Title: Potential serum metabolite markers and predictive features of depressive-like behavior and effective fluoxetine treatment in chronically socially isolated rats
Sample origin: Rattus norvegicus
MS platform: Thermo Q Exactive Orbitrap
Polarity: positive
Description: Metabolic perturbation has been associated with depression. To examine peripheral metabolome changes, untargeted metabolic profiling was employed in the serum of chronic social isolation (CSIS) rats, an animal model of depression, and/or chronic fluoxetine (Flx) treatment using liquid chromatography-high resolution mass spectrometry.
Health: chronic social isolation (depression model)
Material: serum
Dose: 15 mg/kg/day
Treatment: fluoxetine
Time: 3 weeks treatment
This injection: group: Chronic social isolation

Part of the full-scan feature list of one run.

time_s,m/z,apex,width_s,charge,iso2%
168,214.1070,4.8e4,10,-,-
171,166.0490,8.6e5,39,-,-
171,79.0289,2.9e5,216,-,-
171,195.1123,2.7e5,13,-,-
171,148.0389,2.4e5,13,-,-
171,170.1170,1.4e5,13,-,-
171,154.0858,8.7e4,16,-,-
171,213.1231,6.7e4,13,-,-
171,85.0669,6.0e4,23,-,-
174,144.9818,1.4e6,36,-,-
174,466.3148,6.8e5,13,-,-
174,483.3408,2.7e5,13,-,-
174,133.0518,1.4e5,13,-,-
174,101.0707,1.4e5,20,-,-
174,83.0642,1.3e5,20,-,-
174,83.0671,8.0e4,13,-,-
177,128.0152,8.5e5,13,-,-
177,115.0529,8.4e5,16,-,-
177,116.0526,2.2e5,13,-,-
177,175.1072,2.0e5,10,-,-
181,317.0611,1.3e6,13,-,-
181,120.0653,2.2e5,13,-,-
184,238.1364,6.8e5,26,-,-
184,137.0141,4.6e5,29,-,-
184,182.0363,3.7e5,29,-,-
184,101.0370,3.4e5,23,-,-
184,125.0205,2.9e5,29,-,-
187,238.0720,1.1e6,23,-,-
187,238.0557,9.8e5,29,-,-
187,238.1327,7.1e5,19,-,-
187,143.0069,4.3e5,23,-,-
187,84.0441,1.8e5,124,-,-
190,238.1221,1.6e6,23,-,-
190,238.0606,1.4e6,29,-,-
190,240.0792,1.4e6,26,-,-
190,168.0804,1.2e6,26,-,-
190,238.1961,1.1e6,19,-,-
190,239.1128,8.0e5,23,-,-
190,83.0580,6.6e5,32,-,-
190,248.0833,6.3e5,19,-,-
